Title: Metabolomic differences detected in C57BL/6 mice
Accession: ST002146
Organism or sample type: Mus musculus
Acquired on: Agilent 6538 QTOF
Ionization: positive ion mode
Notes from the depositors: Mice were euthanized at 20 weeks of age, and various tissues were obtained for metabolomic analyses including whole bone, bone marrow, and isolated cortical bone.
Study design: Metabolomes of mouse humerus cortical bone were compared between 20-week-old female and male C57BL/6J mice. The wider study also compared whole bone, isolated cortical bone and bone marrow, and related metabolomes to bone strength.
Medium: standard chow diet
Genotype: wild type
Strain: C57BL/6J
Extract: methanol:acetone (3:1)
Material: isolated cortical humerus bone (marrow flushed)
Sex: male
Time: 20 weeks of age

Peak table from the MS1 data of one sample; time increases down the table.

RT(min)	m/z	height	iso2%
2.19	584.932	2.0e3	-
2.19	974.515	2.0e3	-
2.19	536.906	1.8e3	-
2.19	207.085	1.8e3	-
2.19	568.935	1.7e3	-
2.19	592.899	1.5e3	-
2.19	892.946	1.4e3	-
2.21	192.941	5.4e3	-
2.21	285.947	5.0e3	-
2.21	277.917	3.9e3	-
2.21	598.306	3.5e3	-
2.21	917.567	2.4e3	-
2.21	458.265	2.2e3	-
2.21	196.128	2.2e3	-
2.21	333.144	1.6e3	-
2.21	732.909	1.6e3	-
2.23	277.118	1.3e4	-
2.23	886.581	7.0e3	-
2.23	140.103	6.2e3	-
2.23	304.954	3.1e3	-
2.23	117.105	3.1e3	-
2.23	705.573	2.7e3	-
2.23	630.343	2.2e3	-
2.23	451.929	1.8e3	-
2.23	278.126	1.7e3	-
2.25	991.604	9.3e3	-
2.25	247.108	5.7e3	-
2.25	329.232	5.3e3	-
2.25	456.918	4.3e3	-
2.25	314.187	3.9e3	-
2.25	240.154	3.4e3	-
2.25	218.108	3.3e3	-
2.25	101.058	3.2e3	-
2.25	116.988	3.2e3	-
2.25	285.183	2.9e3	-
2.25	240.963	2.3e3	-
2.25	225.029	2.2e3	-
2.25	518.833	2.2e3	-
2.25	165.009	2.1e3	-
2.25	925.632	1.9e3	-
2.25	324.241	1.8e3	-
2.25	851.428	1.8e3	-
2.25	446.276	1.7e3	-
2.28	194.073	8.2e3	-
2.28	957.527	3.9e3	-
2.28	445.270	2.9e3	-
2.28	439.929	2.7e3	-
2.28	393.164	2.2e3	-
2.28	497.246	2.1e3	-
2.28	857.872	1.6e3	-
2.28	789.892	1.5e3	-
2.30	905.510	1.2e4	24
2.30	641.323	7.6e3	-
2.30	216.140	6.7e3	-
2.30	363.195	5.2e3	-
2.30	354.958	5.1e3	-
2.30	1035.594	4.4e3	-
2.30	379.188	4.0e3	-
2.30	182.113	2.9e3	-
2.30	375.122	2.8e3	-
2.30	609.888	2.6e3	-
2.30	266.068	2.3e3	-
2.30	457.915	1.8e3	-
2.30	704.908	1.6e3	-
2.30	295.147	1.6e3	-
2.30	694.861	1.4e3	-
2.32	432.267	1.2e4	-
2.32	529.294	1.1e4	-
2.32	371.943	1.0e4	-
2.32	286.971	9.6e3	-
2.32	573.824	3.5e3	-
2.32	1000.666	2.2e3	-
2.32	481.230	2.2e3	-
2.32	643.888	2.0e3	-
2.32	841.874	1.4e3	-
2.34	511.830	5.3e3	-
2.34	259.086	4.9e3	-
2.34	456.926	3.1e3	-
2.34	524.911	2.3e3	-
2.34	677.877	2.3e3	-
2.34	507.919	2.2e3	-
2.34	433.200	2.1e3	-
2.34	745.855	1.8e3	-
2.34	857.513	1.6e3	-
2.37	567.294	5.0e3	-
2.37	803.497	3.9e3	-
2.37	508.915	3.0e3	-
2.37	468.295	2.4e3	-
2.37	213.144	2.1e3	-
2.37	882.836	1.6e3	-
2.37	575.908	1.6e3	-
2.39	413.891	4.4e3	-
2.39	617.850	4.0e3	-
2.39	407.217	3.3e3	-
2.39	549.869	3.0e3	-
2.39	566.855	2.9e3	-
2.39	576.902	2.6e3	-
2.39	593.890	2.5e3	-
2.39	660.881	2.2e3	-
2.39	677.868	2.1e3	-
